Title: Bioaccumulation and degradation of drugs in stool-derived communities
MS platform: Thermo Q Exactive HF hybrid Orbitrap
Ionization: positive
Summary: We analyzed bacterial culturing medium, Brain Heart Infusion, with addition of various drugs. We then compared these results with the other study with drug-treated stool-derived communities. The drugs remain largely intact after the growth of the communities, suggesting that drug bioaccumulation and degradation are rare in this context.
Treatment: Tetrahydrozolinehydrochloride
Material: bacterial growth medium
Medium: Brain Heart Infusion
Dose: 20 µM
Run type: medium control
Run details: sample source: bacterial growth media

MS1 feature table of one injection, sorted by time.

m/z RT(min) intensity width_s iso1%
72.0813 0.34 4.1e6 3 -
464.7228 0.34 2.7e6 2 17
140.9618 0.34 2.6e6 2 18
115.1232 0.34 2.1e6 1 -
111.9686 0.34 2.1e6 2 -
233.9149 0.34 1.9e6 1 -
88.0761 0.34 1.7e6 1 -
111.0204 0.34 1.6e6 1 -
235.9129 0.34 1.5e6 1 -
286.8916 0.34 1.5e6 2 -
145.9792 0.34 1.4e6 1 -
313.1437 0.34 1.4e6 4 -
137.1074 0.34 1.1e6 1 -
100.9324 0.34 9.0e5 2 -
95.9738 0.34 9.0e5 2 -
130.9666 0.34 8.5e5 3 -
462.7273 0.34 7.8e5 2 38
114.9644 0.34 6.9e5 2 -
112.0759 0.34 6.6e5 1 -
314.8499 0.34 6.6e5 2 -
96.9615 0.34 5.8e5 3 -
368.7937 0.34 5.5e5 1 -
114.9565 0.34 3.9e5 2 -
146.9468 0.34 3.8e5 1 -
96.9722 0.34 3.6e5 4 -
272.9023 0.34 3.6e5 2 -
147.0124 0.34 3.5e5 2 -
338.8035 0.34 3.5e5 1 -
285.8936 0.34 4.3e6 2 -
118.0653 0.34 3.2e6 8 -
336.8027 0.34 2.9e6 2 -
505.7494 0.34 1.9e6 2 17
223.9884 0.34 1.9e6 12 -
303.9041 0.34 1.7e6 2 -
364.7977 0.34 1.6e6 2 -
72.9376 0.34 1.6e6 2 -
405.8243 0.34 1.6e6 3 -
157.9739 0.34 1.6e6 1 -
366.7981 0.34 1.1e6 2 -
327.9182 0.34 1.1e6 3 -
128.9509 0.34 1.1e6 4 -
107.0706 0.34 1.0e6 13 -
142.9912 0.34 9.7e5 6 -
291.8846 0.34 9.0e5 2 -
130.0976 0.34 8.6e5 1 -
171.1492 0.34 8.3e5 14 -
116.9722 0.34 7.7e5 2 -
377.8290 0.34 7.2e5 2 -
89.0601 0.34 6.6e5 3 -
309.8952 0.34 6.6e5 1 -
334.8075 0.34 5.8e5 2 -
212.0741 0.34 5.8e5 2 -
158.9723 0.34 5.5e5 1 -
147.9775 0.34 5.3e5 1 -
98.9617 0.34 5.3e5 2 -
163.9651 0.34 5.1e5 2 -
112.9562 0.34 4.5e5 2 -
437.8144 0.34 4.4e5 1 -
437.7963 0.34 4.3e5 2 -
160.9695 0.34 4.3e5 2 -
210.0585 0.34 4.2e5 5 -
131.9300 0.34 4.0e5 1 -
197.0010 0.34 3.9e5 4 -
70.0656 0.34 3.7e5 5 -
482.7331 0.34 3.4e5 1 -
90.5074 0.34 3.4e5 4 -
140.9958 0.35 2.7e6 6 -
180.1595 0.35 1.5e6 13 -
407.8245 0.35 1.1e6 3 20
169.9773 0.35 9.9e5 7 -
332.9109 0.35 9.8e5 3 -
177.9798 0.35 6.2e5 3 -
360.8202 0.35 5.5e5 2 -
108.5178 0.35 4.9e5 1 -
125.9724 0.35 4.8e5 6 -
137.9876 0.35 3.7e5 2 -
403.8289 0.35 3.6e5 2 -
302.9167 0.35 3.3e5 2 -
124.0871 0.36 3.3e6 3 -
326.9201 0.36 3.0e6 3 -
125.0711 0.36 1.8e6 4 -
166.0976 0.36 1.7e6 3 -
692.3454 0.36 1.4e6 1 45
708.5118 0.36 1.2e6 2 48
536.1659 0.36 1.1e6 2 52
663.4539 0.36 9.0e5 2 -
433.8194 0.36 7.8e5 3 -
400.8453 0.36 6.7e5 3 -
313.9289 0.36 5.1e5 3 -
160.9645 0.36 4.4e5 3 -
537.5357 0.36 3.5e5 4 -
60.0449 0.36 1.7e6 2 -
680.4808 0.36 1.3e6 2 54
355.8764 0.36 6.8e5 3 -
654.3317 0.36 4.0e5 2 -
185.9889 0.37 8.8e5 6 -
279.1592 0.37 5.4e5 3 -
475.3105 0.37 4.6e5 2 -
605.3920 0.38 1.9e6 2 -
488.1942 0.38 1.6e6 2 -
